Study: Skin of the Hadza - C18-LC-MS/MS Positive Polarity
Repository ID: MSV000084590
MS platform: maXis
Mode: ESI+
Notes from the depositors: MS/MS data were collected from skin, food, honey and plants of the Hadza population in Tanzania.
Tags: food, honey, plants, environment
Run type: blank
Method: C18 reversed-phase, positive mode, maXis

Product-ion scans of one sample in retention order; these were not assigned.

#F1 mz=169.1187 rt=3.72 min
123.076 185
125.951 255
127.949 299
128.986 266
129.122 320
139.981 342
140.976 288
142.837 103
144.958 217
151.084 255
161.823 168
169.120 999

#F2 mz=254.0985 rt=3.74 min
83.083 348
87.046 256
130.078 314
151.094 179
153.129 285
172.033 169
172.097 685
172.816 39
173.101 275
174.102 222
174.177 174
176.032 285
189.053 352
194.081 381
197.066 328
214.118 400
215.109 48
236.207 236
254.100 999

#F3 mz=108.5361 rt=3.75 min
87.002 824
88.020 662
91.021 949
97.028 999
107.019 62

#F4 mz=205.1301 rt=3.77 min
98.990 986
130.088 843
134.010 623
134.026 272
146.135 947
148.076 700
163.024 818
166.103 753
174.800 389
181.035 532
183.965 610
184.113 869
184.197 311
186.951 195
187.019 636
190.853 921
191.054 700
194.943 493
194.993 441
203.059 804
203.099 765
205.132 999

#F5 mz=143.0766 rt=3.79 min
82.025 480
83.989 325
84.960 403
97.991 999
101.945 294
116.003 465
123.003 318
125.960 240
125.987 294
126.957 279
129.024 542
131.972 333
132.073 921
134.020 256
134.068 341
141.070 488
143.080 449

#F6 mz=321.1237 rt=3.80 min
105.034 531
140.003 500
152.027 562
229.083 822
232.016 593
248.002 437
248.103 999
259.111 593
261.163 593
266.040 437
267.024 531
269.048 520
269.936 448
273.098 448
277.985 552
284.098 489
285.046 520
286.050 583
298.123 656
303.049 978
304.056 510
310.179 448

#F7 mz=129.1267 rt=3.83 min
92.067 123
100.025 799
111.116 553
118.033 584
119.012 676
126.051 999

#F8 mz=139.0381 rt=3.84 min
79.960 28
98.956 186
116.966 220
118.014 440
121.028 768
128.052 469
139.040 999

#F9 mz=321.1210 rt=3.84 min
97.993 519
151.036 480
155.101 433
165.090 385
177.015 354
179.069 385
179.950 315
224.024 378
229.084 999
250.074 488
255.049 362
256.057 598
258.122 322
259.065 425
266.079 425
277.047 370
280.883 330
298.109 385
303.062 488
304.054 684
305.056 480
316.927 378

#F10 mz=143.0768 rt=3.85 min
79.015 562
84.963 678
88.022 999
95.005 535
97.028 598
97.990 535
98.096 508
98.988 401
99.051 526
100.035 562
102.033 633
108.017 401
111.038 526
113.961 490
114.971 544
120.010 437
125.982 776
129.065 455
132.009 419
140.983 518
141.037 482
141.077 535

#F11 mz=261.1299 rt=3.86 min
98.986 148
101.064 145
102.060 196
103.089 151
113.061 186
121.029 145
125.130 190
136.929 148
139.039 379
163.927 157
178.932 132
197.014 161
203.097 206
220.022 145
221.060 141
222.041 132
229.108 199
239.179 212
240.067 173
243.108 186
251.178 235
261.129 999

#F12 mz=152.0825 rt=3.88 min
97.989 481
98.956 604
106.945 518
107.959 382
135.101 592
138.958 493
142.076 567
146.999 555
149.070 999
150.069 913
